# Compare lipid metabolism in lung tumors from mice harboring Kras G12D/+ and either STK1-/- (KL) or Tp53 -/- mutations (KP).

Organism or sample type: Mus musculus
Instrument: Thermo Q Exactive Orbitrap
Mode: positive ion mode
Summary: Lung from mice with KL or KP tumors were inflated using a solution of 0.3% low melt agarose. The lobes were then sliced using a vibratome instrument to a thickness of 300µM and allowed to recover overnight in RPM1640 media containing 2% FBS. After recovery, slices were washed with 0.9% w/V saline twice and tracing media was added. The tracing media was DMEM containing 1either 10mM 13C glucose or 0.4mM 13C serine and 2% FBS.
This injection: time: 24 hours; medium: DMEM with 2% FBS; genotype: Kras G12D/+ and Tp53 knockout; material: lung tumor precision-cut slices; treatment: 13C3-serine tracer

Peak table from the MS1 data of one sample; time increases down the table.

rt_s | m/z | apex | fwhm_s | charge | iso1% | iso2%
1046 | 912.712 | 7.9e5 | 9 | - | - | -
1046 | 628.602 | 7.5e5 | 13 | - | - | -
1046 | 1008.874 | 1.9e6 | 20 | - | - | -
1046 | 836.675 | 1.3e6 | 8 | 1 | 53 | -
1046 | 976.788 | 1.1e6 | 12 | - | - | -
1047 | 854.760 | 1.6e6 | 17 | - | - | -
1047 | 915.684 | 1.5e6 | 17 | - | - | -
1047 | 866.832 | 1.3e6 | 12 | - | - | -
1047 | 899.771 | 7.0e5 | 7 | - | - | -
1047 | 911.789 | 2.0e6 | 19 | - | - | -
1047 | 1428.389 | 1.5e6 | 12 | 1 | 52 | -
1047 | 603.534 | 1.1e6 | 23 | 1 | 51 | -
1047 | 939.849 | 7.6e5 | 17 | - | - | -
1047 | 727.621 | 6.4e5 | 15 | - | - | -
1048 | 1005.867 | 2.2e6 | 19 | 1 | 57 | -
1048 | 1424.390 | 1.6e6 | 12 | 1 | 140 | -
1048 | 911.709 | 1.1e6 | 11 | - | - | -
1048 | 1456.026 | 1.1e6 | 14 | - | - | -
1048 | 977.826 | 6.9e6 | 29 | 1 | 59 | 32
1048 | 799.678 | 3.4e6 | 28 | 1 | 57 | 21
1049 | 763.663 | 1.5e6 | 13 | - | - | -
1049 | 855.763 | 8.2e5 | 16 | - | - | -
1049 | 886.849 | 7.7e5 | 13 | - | - | -
1049 | 987.913 | 1.6e6 | 34 | 1 | 36 | -
1050 | 806.759 | 3.9e6 | 19 | 1 | 60 | 19
1050 | 856.739 | 3.8e6 | 14 | 1 | 61 | -
1050 | 1473.053 | 1.5e6 | 12 | 1 | 83 | -
1050 | 931.763 | 7.9e5 | 14 | - | - | -
1050 | 962.852 | 7.9e5 | 18 | - | - | -
1050 | 867.836 | 7.4e5 | 17 | - | - | -
1050 | 974.816 | 6.8e6 | 28 | 1 | 69 | 34
1050 | 998.817 | 4.2e6 | 19 | 1 | 74 | 33
1050 | 1001.826 | 3.3e6 | 19 | 1 | 61 | 32
1050 | 891.683 | 1.0e6 | 36 | - | - | -
1050 | 909.765 | 9.4e5 | 25 | - | - | -
1050 | 865.831 | 8.7e5 | 17 | - | - | -
1050 | 914.845 | 8.7e5 | 19 | - | - | -
1050 | 815.652 | 8.4e5 | 6 | - | - | -
1051 | 957.772 | 3.2e6 | 22 | - | - | -
1051 | 1007.873 | 3.1e6 | 23 | - | - | -
1051 | 1004.864 | 3.1e6 | 26 | - | - | -
1051 | 762.660 | 2.9e6 | 13 | - | - | -
1051 | 929.757 | 2.7e6 | 23 | - | - | -
1051 | 884.842 | 2.6e6 | 13 | 1 | 78 | -
1051 | 999.740 | 2.0e6 | 14 | 1 | 74 | 38
1051 | 1427.390 | 2.0e6 | 14 | - | - | -
1051 | 1009.878 | 1.4e6 | 15 | - | - | -
1051 | 935.804 | 1.0e6 | 13 | 1 | 79 | -
1051 | 934.773 | 7.8e5 | 27 | 1 | 65 | -
1051 | 948.739 | 7.7e5 | 6 | - | - | -
1051 | 938.813 | 6.8e5 | 20 | - | - | -
1051 | 960.893 | 6.8e5 | 13 | - | - | -
1051 | 748.681 | 6.3e5 | 16 | - | - | -
1051 | 937.871 | 1.6e6 | 9 | - | - | -
1051 | 1027.841 | 8.3e5 | 27 | - | - | -
1052 | 936.868 | 1.5e6 | 29 | - | - | -
1052 | 1010.882 | 6.8e5 | 18 | - | - | -
1053 | 913.841 | 1.9e6 | 21 | - | - | -
1053 | 859.758 | 9.8e5 | 20 | - | - | -
1053 | 864.828 | 9.4e5 | 19 | - | - | -
1053 | 956.768 | 5.4e6 | 24 | - | - | -
1054 | 935.864 | 3.5e6 | 35 | - | - | -
1054 | 958.775 | 1.3e6 | 25 | - | - | -
1054 | 563.539 | 9.7e5 | 16 | - | - | -
1054 | 915.847 | 8.7e5 | 15 | - | - | -
1055 | 862.822 | 5.1e6 | 18 | 1 | 68 | -
1055 | 938.845 | 8.9e5 | 17 | - | - | -
1055 | 589.555 | 6.7e5 | 12 | - | - | -
1055 | 864.765 | 1.0e6 | 11 | - | - | -
1055 | 786.660 | 9.6e5 | 10 | - | - | -
1055 | 768.665 | 9.1e5 | 11 | - | - | -
1055 | 969.732 | 8.5e5 | 19 | - | - | -
1055 | 1012.925 | 8.4e5 | 16 | 1 | 67 | -
1056 | 862.787 | 1.9e6 | 16 | - | - | -
1056 | 782.723 | 1.6e6 | 12 | - | - | -
1056 | 932.767 | 3.8e6 | 22 | 1 | 61 | -
1056 | 953.756 | 3.2e6 | 17 | 1 | 67 | -
1056 | 912.838 | 2.8e6 | 20 | - | - | -
1056 | 906.789 | 7.8e5 | 14 | 1 | 72 | -
1056 | 906.822 | 6.7e5 | 12 | - | - | -
1057 | 936.838 | 2.9e6 | 18 | 1 | 71 | -
1057 | 865.796 | 2.2e6 | 15 | 1 | 59 | -
1057 | 903.744 | 7.4e5 | 14 | - | - | -
1057 | 706.649 | 6.5e5 | 17 | 1 | 61 | -
1057 | 970.735 | 6.3e5 | 16 | 1 | 48 | -
1057 | 769.669 | 6.3e5 | 13 | - | - | -
1057 | 783.726 | 1.0e6 | 13 | - | - | -
1057 | 823.748 | 7.1e5 | 12 | - | - | -
1058 | 856.775 | 2.0e6 | 13 | - | - | -
1058 | 955.763 | 8.6e5 | 16 | - | - | -
1058 | 905.818 | 2.1e6 | 14 | - | - | -
1058 | 863.790 | 1.2e6 | 16 | - | - | -
1059 | 822.745 | 2.3e6 | 15 | - | - | -
1059 | 669.637 | 2.1e6 | 14 | - | - | -
1059 | 599.503 | 8.8e5 | 12 | 1 | 46 | -
1059 | 973.786 | 6.5e5 | 12 | - | - | -
1061 | 904.815 | 5.0e6 | 16 | - | - | -
1061 | 930.790 | 3.5e6 | 12 | 1 | 60 | 20
1061 | 971.781 | 2.1e6 | 14 | - | - | -
1061 | 951.784 | 1.5e6 | 12 | 1 | 35 | -
